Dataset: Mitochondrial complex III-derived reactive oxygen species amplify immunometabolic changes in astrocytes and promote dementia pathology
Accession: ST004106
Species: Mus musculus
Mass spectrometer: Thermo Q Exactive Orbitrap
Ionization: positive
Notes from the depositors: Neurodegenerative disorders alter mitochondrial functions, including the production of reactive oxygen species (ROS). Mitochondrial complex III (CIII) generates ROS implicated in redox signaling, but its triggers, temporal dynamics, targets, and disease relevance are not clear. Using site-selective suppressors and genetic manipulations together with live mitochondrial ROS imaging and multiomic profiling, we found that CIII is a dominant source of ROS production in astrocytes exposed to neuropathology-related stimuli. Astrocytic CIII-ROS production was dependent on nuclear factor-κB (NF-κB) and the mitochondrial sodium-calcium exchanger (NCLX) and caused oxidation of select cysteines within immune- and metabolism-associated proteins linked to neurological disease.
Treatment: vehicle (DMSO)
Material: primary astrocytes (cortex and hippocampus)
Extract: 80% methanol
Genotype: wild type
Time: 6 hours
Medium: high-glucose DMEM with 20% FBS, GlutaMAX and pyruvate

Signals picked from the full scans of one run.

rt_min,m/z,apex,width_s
9.75,151.096,8.0e4,58
9.75,458.124,7.9e4,14
9.75,137.082,5.3e4,46
9.75,89.071,3.6e4,47
9.77,203.139,3.6e5,15
9.77,281.079,3.4e5,12
9.77,146.165,3.2e5,84
9.77,503.190,3.0e5,11
9.77,426.625,2.9e5,7
9.77,370.110,2.7e5,9
9.77,358.456,2.3e5,13
9.77,365.780,2.2e5,6
9.77,573.158,2.0e5,11
9.77,270.594,1.8e5,18
9.77,555.676,1.7e5,13
9.77,194.084,1.3e5,18
9.77,631.213,1.1e5,11
9.77,98.983,1.0e5,7
9.77,784.580,9.8e4,7
9.77,438.647,8.7e4,6
9.79,181.570,3.9e5,8
9.79,520.163,3.9e5,13
9.79,586.173,3.0e5,12
9.79,258.083,2.9e5,18
9.79,280.071,2.8e5,12
9.79,194.117,2.4e5,86
9.79,446.159,2.3e5,13
9.79,830.259,2.3e5,9
9.79,777.934,2.0e5,11
9.79,86.096,1.8e5,6
9.79,452.148,1.7e5,6
9.79,444.157,1.2e5,8
9.79,283.110,1.0e5,13
9.79,161.056,8.0e4,9
9.81,568.684,3.0e5,9
9.81,358.791,2.9e5,5
9.81,832.258,1.6e5,13
9.81,684.228,1.6e5,8
9.81,191.102,1.3e5,18
9.81,578.184,1.3e5,5
9.81,460.142,1.3e5,9
9.81,748.281,1.2e5,9
9.81,855.306,1.1e5,6
9.81,72.803,6.3e4,8
9.83,620.221,3.6e5,12
9.83,486.220,2.5e5,14
9.83,556.173,2.2e5,12
9.83,631.741,2.2e5,11
9.83,503.691,1.8e5,13
9.83,71.072,1.6e5,8
9.83,857.278,1.6e5,14
9.83,601.178,1.5e5,9
9.83,715.722,6.6e4,7
9.83,89.271,3.9e4,5
9.85,530.190,4.0e5,7
9.85,361.209,4.0e5,9
9.85,72.748,4.0e5,7
9.85,207.081,2.4e5,18
9.85,668.238,2.4e5,11
9.85,912.352,1.9e5,4
9.85,72.804,1.9e5,7
9.85,72.747,1.7e5,9
9.85,98.983,1.6e5,9
9.85,451.481,1.5e5,7
9.85,531.691,1.4e5,8
9.85,632.740,1.3e5,7
9.85,118.088,1.0e5,9
9.85,794.797,6.5e4,5
9.85,469.197,4.6e4,14
9.87,247.166,4.1e5,88
9.87,602.716,3.6e5,8
9.87,696.733,2.4e5,9
9.87,772.313,2.3e5,5
9.87,825.283,1.9e5,5
9.87,534.186,1.8e5,9
9.87,206.073,1.5e5,16
9.87,131.547,1.4e5,9
9.87,683.727,1.4e5,11
9.87,545.181,1.3e5,9
9.87,100.563,7.4e4,7
9.87,587.174,6.9e4,9
9.87,88.254,6.6e4,5
9.87,163.129,6.4e4,14
9.87,619.722,5.4e4,11
9.89,474.166,4.2e5,12
9.89,258.087,4.1e5,13
9.89,925.341,3.6e5,11
9.89,538.682,3.1e5,11
9.89,854.305,2.4e5,9
9.89,646.280,1.9e5,7
9.89,603.718,1.7e5,9
9.89,86.096,1.6e5,33
9.89,714.725,1.5e5,11
9.89,778.436,1.1e5,9
9.89,591.731,1.1e5,6
9.89,137.071,4.7e4,8
9.91,913.342,4.2e5,9
9.91,249.155,2.9e5,14
9.91,457.624,2.4e5,5
9.91,132.086,1.7e5,14
9.91,405.634,1.7e5,13
9.91,132.036,1.0e5,14
9.93,124.999,3.8e5,5
9.93,440.133,1.7e5,5
9.93,277.083,1.4e5,18
9.93,502.660,1.2e5,5
9.93,206.027,6.2e4,7
9.93,72.055,5.8e4,7
9.93,80.049,4.7e4,9
9.95,400.163,3.5e5,11
9.95,301.088,3.1e5,5
9.95,542.231,1.9e5,6
9.95,190.129,1.8e5,5
9.95,99.055,1.2e5,6
9.95,497.113,9.3e4,9
9.95,120.080,5.7e4,8
9.95,159.157,5.3e4,5
9.95,533.693,5.0e4,6
9.95,72.081,4.8e4,8
9.97,300.592,3.7e5,13
9.97,487.166,2.9e5,6
9.97,301.590,2.4e5,6
9.97,530.207,2.4e5,7
9.97,290.104,1.5e5,7
9.97,285.127,1.3e5,6
9.99,350.599,4.3e5,6
9.99,345.612,3.0e5,9
9.99,399.638,2.7e5,5
9.99,201.071,1.7e5,8
9.99,264.118,1.6e5,11
9.99,502.161,1.6e5,16
9.99,467.144,1.5e5,5
9.99,276.585,1.2e5,6
9.99,87.079,1.1e5,11
9.99,134.070,5.5e4,13
10.01,540.178,3.4e5,9
10.01,648.204,2.7e5,9
10.01,579.200,2.2e5,11
10.01,529.180,2.1e5,5
10.01,410.630,1.7e5,11
10.01,329.067,1.5e5,8
10.01,115.050,1.4e5,7
10.01,435.649,1.2e5,7
10.01,484.114,1.2e5,4
10.01,177.074,1.1e5,6
10.01,417.143,9.6e4,6
10.03,576.188,3.7e5,8
10.03,518.195,3.1e5,8
10.03,330.114,2.8e5,8
10.03,566.217,2.4e5,6
10.03,400.627,2.3e5,6
10.03,243.082,2.3e5,15
10.03,233.063,1.8e5,8
10.03,343.164,1.2e5,7
10.03,281.578,1.1e5,7
10.03,221.012,5.2e4,13
10.05,271.584,4.2e5,11
10.05,230.095,3.7e5,13
10.05,235.079,3.3e5,19
10.05,405.208,3.3e5,13
10.05,82.052,3.3e5,5
10.05,170.032,2.9e5,13
10.05,460.157,2.3e5,6
10.05,288.591,2.3e5,9
10.05,359.069,2.3e5,11
10.05,306.597,1.8e5,8
10.05,319.574,1.5e5,5
10.05,461.157,1.5e5,4
10.05,612.199,1.3e5,9
10.05,201.560,1.2e5,6
10.05,120.056,1.2e5,15
10.05,248.573,1.1e5,9
10.07,402.119,2.2e5,9
10.07,90.058,1.9e5,12
10.07,442.158,1.9e5,13
10.07,330.122,1.6e5,6
10.07,302.119,1.6e5,12
10.07,391.135,1.5e5,8
10.07,156.054,1.3e5,11
10.07,283.074,1.1e5,8
10.07,421.131,1.1e5,9
10.07,218.150,1.0e5,11
10.07,169.080,8.2e4,11
10.09,156.066,4.2e5,9
10.09,125.071,3.3e5,47
10.09,217.067,3.1e5,11
10.09,810.599,2.9e5,28
10.09,521.177,2.9e5,8
10.09,402.134,2.4e5,13
10.09,333.106,2.3e5,8
10.09,344.090,2.2e5,14
10.09,332.605,2.2e5,11
10.09,143.081,2.2e5,15
10.09,262.128,1.8e5,7
10.09,341.107,1.7e5,11
10.09,299.582,1.6e5,11
10.09,297.104,1.2e5,13
10.09,462.140,1.1e5,8
10.09,615.182,1.0e5,7
10.09,349.612,9.7e4,8
10.09,768.552,9.0e4,27
10.09,173.040,4.7e4,6
10.11,761.587,4.3e5,46
10.11,82.052,4.2e5,12
10.11,121.062,3.5e5,13
10.11,198.097,2.2e5,25
10.11,383.115,2.2e5,14
10.11,403.120,2.0e5,8
10.11,488.177,2.0e5,11
10.11,91.052,1.8e5,16
10.11,783.570,1.6e5,19
10.11,140.068,1.5e5,11
10.11,662.220,1.3e5,7
10.11,331.614,1.1e5,7
10.11,319.086,1.0e5,9
10.11,268.051,9.3e4,9
10.11,180.062,8.8e4,8
10.11,164.029,8.6e4,15
10.11,758.567,7.9e4,14
10.11,166.048,7.4e4,19
10.11,469.144,4.7e4,8
10.11,366.115,4.6e4,9
10.13,213.072,3.4e5,18
10.13,521.195,3.0e5,9
10.13,164.091,2.5e5,13
10.13,389.047,1.6e5,13
10.13,384.109,1.6e5,11
10.13,411.145,1.5e5,12
10.13,228.082,1.5e5,16
10.13,158.029,1.4e5,8
10.13,111.068,1.2e5,15
10.13,139.050,1.2e5,20
10.13,146.081,1.1e5,22
10.13,362.155,9.5e4,7
10.13,420.131,9.4e4,7
10.13,263.090,8.4e4,8
10.13,402.629,8.0e4,9
10.13,500.112,4.3e4,8
10.13,330.095,4.1e4,5
10.15,170.092,3.8e5,28
10.15,147.113,3.5e5,20
10.15,262.077,2.3e5,8
10.15,367.065,2.3e5,13
10.15,112.087,2.2e5,24
10.15,355.097,2.2e5,12
10.15,260.124,1.5e5,9
10.15,333.115,1.3e5,11
10.15,808.582,1.3e5,25
10.15,272.109,1.2e5,8
10.15,787.601,1.0e5,22
10.15,369.061,1.0e5,9
10.15,756.549,9.6e4,13
10.15,226.551,8.0e4,9
10.15,487.181,7.2e4,8
10.15,404.118,6.8e4,6
10.15,160.060,6.8e4,14
10.15,381.135,4.1e4,11
10.15,605.145,3.4e4,5
10.17,177.123,3.7e5,20
10.17,788.614,1.9e5,28
10.17,269.039,1.7e5,9
10.17,326.587,1.3e5,6
10.17,406.078,1.3e5,15
10.17,216.066,1.2e5,21
10.17,420.074,1.1e5,12
10.17,150.058,1.0e5,22
10.17,97.076,9.7e4,19
10.17,408.078,9.1e4,13
10.17,759.213,8.5e4,8
10.17,114.558,8.1e4,9
10.17,746.567,7.8e4,12
10.17,758.218,3.4e4,7
10.19,406.131,4.0e5,19
10.19,156.087,4.0e5,14
10.19,782.566,2.6e5,21
10.19,90.057,2.5e5,15
10.19,138.066,2.4e5,20
10.19,418.121,1.8e5,11
10.19,219.026,1.6e5,15
10.19,382.171,9.2e4,9
10.19,278.072,8.7e4,15
10.19,201.054,7.8e4,7
10.19,184.108,7.3e4,7
10.19,158.165,7.2e4,19
10.19,93.045,6.8e4,14
10.19,293.084,6.2e4,13
10.19,126.066,6.1e4,15
10.19,196.030,5.9e4,8
10.20,389.098,3.3e5,9
10.20,309.047,2.4e5,9
10.20,511.155,2.1e5,8
10.20,392.081,1.3e5,9
10.20,115.086,9.8e4,21
10.20,433.109,9.2e4,5
10.20,501.101,9.1e4,6
10.20,579.150,8.6e4,8
10.20,393.082,8.5e4,6
10.20,274.012,8.5e4,14
10.20,200.040,6.5e4,6
10.20,323.081,6.4e4,6
10.20,120.080,6.2e4,10
10.20,378.046,5.6e4,6
10.20,188.091,5.2e4,6
10.20,136.076,5.0e4,15
10.22,250.050,3.6e5,20
10.22,146.980,2.4e5,14
10.22,272.017,2.0e5,22
10.22,156.059,1.6e5,16
10.22,142.122,1.6e5,33
10.22,179.056,1.3e5,15
10.22,207.028,1.3e5,5
10.22,273.036,1.2e5,8
10.22,171.087,1.1e5,13
10.22,72.081,9.1e4,18
10.22,137.082,7.8e4,24
10.22,704.577,6.9e4,11
10.22,152.070,6.8e4,11
10.22,179.037,5.8e4,7
10.22,602.188,5.8e4,5
10.22,171.095,5.2e4,13
10.24,196.064,4.3e5,12
10.24,287.065,3.7e5,10
10.24,351.068,1.8e5,15
10.24,236.072,1.2e5,18
10.24,259.092,1.1e5,8
10.24,243.012,1.1e5,8
10.24,322.106,1.1e5,9
10.24,338.992,1.1e5,5
10.24,360.073,1.0e5,7
10.24,218.045,1.0e5,8
10.24,523.143,9.6e4,10
10.24,163.071,8.4e4,6
10.24,324.116,7.6e4,7
10.24,159.157,7.0e4,11
10.24,757.552,6.6e4,8
10.24,111.025,6.2e4,11
10.24,128.107,6.0e4,21
10.24,172.152,5.8e4,7
10.24,769.555,5.5e4,15
10.24,248.054,5.5e4,6
10.24,186.043,5.3e4,8
10.24,140.107,4.6e4,17
10.24,392.287,4.1e4,13
10.26,350.035,3.8e5,7
10.26,282.042,3.4e5,7
10.26,214.049,2.8e5,11
10.26,262.997,2.7e5,7
10.26,307.025,2.2e5,12
10.26,467.136,2.0e5,14
10.26,367.120,2.0e5,8
10.26,238.067,1.8e5,20
10.26,302.134,1.6e5,12
10.26,173.023,1.3e5,11
10.26,320.057,1.1e5,6
10.26,481.024,9.2e4,5
10.26,321.015,9.2e4,7
10.26,226.072,8.2e4,8
10.26,330.139,8.1e4,18
10.26,289.062,7.8e4,5
10.26,151.097,7.3e4,11
10.26,383.103,7.0e4,8
10.26,123.040,6.7e4,22
10.26,284.039,6.7e4,5
10.26,261.120,6.6e4,7
10.26,784.579,6.5e4,14
10.26,160.108,6.2e4,10
10.26,204.086,6.0e4,17
10.26,733.555,5.9e4,22
10.26,111.091,5.7e4,11
10.26,113.071,5.7e4,17
10.26,285.042,5.6e4,6
10.26,270.999,5.5e4,6
10.26,150.112,5.1e4,11
10.26,248.169,4.9e4,10
10.26,178.108,4.8e4,7
10.26,111.044,4.7e4,15
10.26,230.139,4.6e4,14
10.26,750.541,4.3e4,10
10.28,111.030,2.7e5,14
10.28,128.070,2.5e5,20
10.28,376.068,1.0e5,6
10.28,495.075,8.7e4,5
10.28,110.023,7.6e4,7
10.28,221.044,7.2e4,6
10.28,809.585,7.1e4,17
10.28,213.142,5.8e4,6
10.28,172.097,4.6e4,7
10.28,494.078,4.5e4,5
10.28,111.079,4.5e4,17
10.28,72.068,4.4e4,14
10.28,202.107,4.1e4,11
10.28,185.092,3.8e4,11
10.30,366.030,3.8e5,7
10.30,475.050,1.7e5,5
10.30,365.105,1.6e5,12
10.30,267.049,1.3e5,8
10.30,111.026,1.0e5,10
10.30,367.163,9.1e4,11
10.30,110.031,7.8e4,6
10.30,148.097,7.2e4,17
